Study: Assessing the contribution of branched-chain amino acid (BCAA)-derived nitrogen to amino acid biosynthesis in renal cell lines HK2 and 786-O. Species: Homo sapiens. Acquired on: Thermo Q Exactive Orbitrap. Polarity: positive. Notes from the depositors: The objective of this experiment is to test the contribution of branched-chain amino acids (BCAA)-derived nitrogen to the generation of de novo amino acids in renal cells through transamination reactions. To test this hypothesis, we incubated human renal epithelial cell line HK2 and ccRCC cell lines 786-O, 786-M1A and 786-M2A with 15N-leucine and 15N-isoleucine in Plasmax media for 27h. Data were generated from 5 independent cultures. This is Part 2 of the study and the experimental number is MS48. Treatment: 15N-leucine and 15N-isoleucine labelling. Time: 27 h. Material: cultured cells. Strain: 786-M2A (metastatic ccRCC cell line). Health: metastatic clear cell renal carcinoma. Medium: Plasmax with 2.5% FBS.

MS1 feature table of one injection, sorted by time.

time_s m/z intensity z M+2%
727 172.133 1.4e5 - -
728 276.195 8.8e5 1 -
728 204.086 6.2e5 - -
728 138.055 2.2e5 - -
728 158.081 2.1e5 - -
728 280.164 1.9e5 - -
728 264.158 1.6e5 - -
728 132.065 9.4e4 - -
728 110.060 8.7e4 - -
729 223.074 3.1e5 - -
729 186.076 2.8e5 - -
729 190.049 1.7e5 - -
731 309.094 2.5e5 - -
731 580.781 1.2e5 - -
731 244.117 1.2e5 - -
731 300.982 9.2e4 - -
732 336.893 3.0e5 - -
732 275.933 2.1e5 - -
732 436.877 1.3e5 - -
733 142.948 1.0e6 - -
733 438.841 8.6e5 - -
733 460.823 5.8e5 - -
733 430.860 2.5e5 - -
733 139.097 1.0e5 - -
733 267.107 9.6e4 - -
733 700.738 8.9e4 - -
733 153.091 8.4e4 - -
734 338.075 9.0e5 1 -
734 416.859 3.9e5 - -
734 338.901 2.3e5 - -
734 482.804 1.9e5 - -
734 550.819 1.1e5 - -
734 528.837 9.8e4 - -
734 337.114 9.2e4 - -
734 276.154 9.0e4 - -
734 678.757 8.3e4 - -
736 391.283 4.9e5 1 -
736 140.010 4.3e5 - -
736 122.071 2.7e5 - -
736 289.256 2.5e5 - -
736 191.066 2.3e5 - -
736 262.143 1.6e5 - -
736 146.081 1.2e5 - -
736 140.081 1.0e5 - -
736 353.919 9.8e4 - -
736 676.749 8.3e4 - -
737 218.983 9.2e5 - -
737 373.910 2.4e5 - -
737 121.966 2.2e5 - -
737 433.886 2.0e5 - -
737 324.058 1.9e5 - -
737 190.957 1.9e5 - -
737 198.112 1.3e5 - -
737 228.122 1.2e5 - -
737 277.179 9.5e4 - -
737 166.049 9.4e4 - -
738 98.984 1.0e6 - -
738 147.983 5.8e5 - -
738 447.066 5.5e5 - -
738 358.875 3.3e5 - -
738 316.960 3.2e5 - -
738 188.957 2.4e5 - -
738 145.979 2.3e5 - -
738 144.976 1.8e5 - -
738 187.999 1.8e5 - -
738 144.047 1.8e5 - -
738 250.987 1.6e5 - -
738 144.963 1.5e5 - -
738 260.127 1.2e5 - -
738 217.987 1.1e5 - -
738 172.152 8.6e4 - -
738 146.974 8.5e4 - -
740 240.924 4.0e5 - -
740 177.957 1.3e5 - -
740 578.774 1.1e5 - -
740 414.883 1.0e5 - -
740 558.799 9.7e4 - -
741 183.974 2.6e5 - -
741 236.994 1.6e5 - -
741 123.964 9.4e4 - -
741 498.808 9.4e4 - -
741 419.314 8.3e4 - -
742 103.955 9.3e5 - -
742 105.953 3.8e5 - -
742 452.842 1.9e5 - -
742 189.997 8.7e4 - -
742 656.775 8.4e4 - -
742 212.059 8.3e4 - -
743 232.190 3.5e5 - -
743 316.283 3.5e5 - -
743 256.927 1.3e5 - -
743 188.091 1.1e5 - -
743 173.092 1.1e5 - -
743 176.091 1.0e5 - -
743 344.227 1.0e5 - -
743 536.817 8.4e4 - -
745 176.961 4.8e5 - -
745 243.026 9.6e4 - -
745 150.026 9.2e4 - -
745 129.102 8.9e4 - -
746 260.010 4.2e5 - -
746 283.164 1.3e5 - -
746 212.065 1.1e5 - -
746 212.080 1.1e5 - -
746 226.106 1.0e5 - -
746 215.023 9.8e4 - -
746 144.965 9.7e4 - -
746 665.037 9.3e4 - -
746 159.149 9.2e4 - -
747 429.032 4.6e5 1 -
747 212.063 1.5e5 - -
748 589.042 4.8e5 1 -
748 406.005 2.6e5 - -
748 423.031 2.2e5 - -
748 567.060 1.7e5 - -
748 611.024 1.6e5 - -
748 383.216 9.0e4 - -
750 177.050 5.2e5 - -
750 134.044 4.9e5 - -
750 203.006 1.9e5 - -
750 144.986 1.7e5 - -
750 639.122 1.3e5 - -
750 135.041 1.1e5 - -
750 212.108 1.1e5 - -
750 111.044 9.7e4 - -
751 193.133 1.5e5 - -
751 178.047 1.3e5 - -
751 206.102 1.2e5 - -
751 199.032 1.1e5 - -
751 713.073 1.1e5 - -
752 206.146 8.4e4 - -
753 258.662 4.2e5 2 -
753 291.129 2.2e5 - -
755 260.196 3.4e5 - -
755 144.988 2.0e5 - -
755 127.123 8.6e4 - -
756 101.107 1.6e5 - -
756 134.117 1.3e5 - -
756 147.977 1.1e5 - -
757 86.096 2.7e5 - -
757 300.201 1.2e5 - -
758 458.860 1.5e5 - -
758 648.795 1.1e5 - -
758 176.037 9.2e4 - -
760 360.882 2.2e5 - -
760 538.081 2.1e5 - -
760 210.169 1.1e5 - -
760 136.105 9.8e4 - -
760 109.064 8.8e4 - -
761 550.395 2.5e5 - -
761 550.173 1.8e5 - -
761 549.509 1.1e5 - -
761 711.790 8.6e4 - -
762 427.094 1.9e5 - -
762 257.148 1.5e5 - -
762 720.789 1.1e5 - -
762 708.221 9.5e4 - -
763 474.824 8.4e4 - -
765 706.080 1.0e6 - -
765 707.506 1.0e6 - -
765 706.223 9.9e5 - -
765 619.444 6.4e5 - -
765 705.793 3.4e5 - -
765 550.062 1.9e5 - -
765 480.841 1.2e5 - -
765 613.189 1.1e5 - -
765 721.360 9.6e4 - -
765 572.801 8.9e4 - -
766 706.650 9.9e5 1 -
766 706.366 9.9e5 - -
766 262.906 5.9e5 - -
766 550.507 1.6e5 - -
766 261.036 1.5e5 - -
766 283.018 1.4e5 - -
766 711.862 1.3e5 - -
766 278.063 1.3e5 - -
766 613.315 1.1e5 2 -
766 612.182 1.0e5 - -
766 720.932 1.0e5 - -
766 631.066 9.4e4 - -
766 138.066 8.6e4 - -
767 243.026 9.9e4 - -
767 212.081 9.0e4 - -
767 127.039 8.3e4 - -
769 705.937 8.9e5 - -
769 619.569 4.8e5 - -
769 721.073 1.1e5 - -
770 706.508 8.3e5 - -
770 243.140 3.4e5 2 -
770 172.096 3.0e5 - -
770 707.935 2.0e5 - -
770 500.815 1.4e5 - -
770 619.819 1.1e5 - -
771 617.695 6.6e5 - -
771 484.275 1.5e5 - -
771 550.285 1.4e5 - -
771 609.564 1.0e5 - -
771 549.509 1.0e5 3 -
772 744.080 1.8e5 1 -
772 665.537 1.2e5 - -
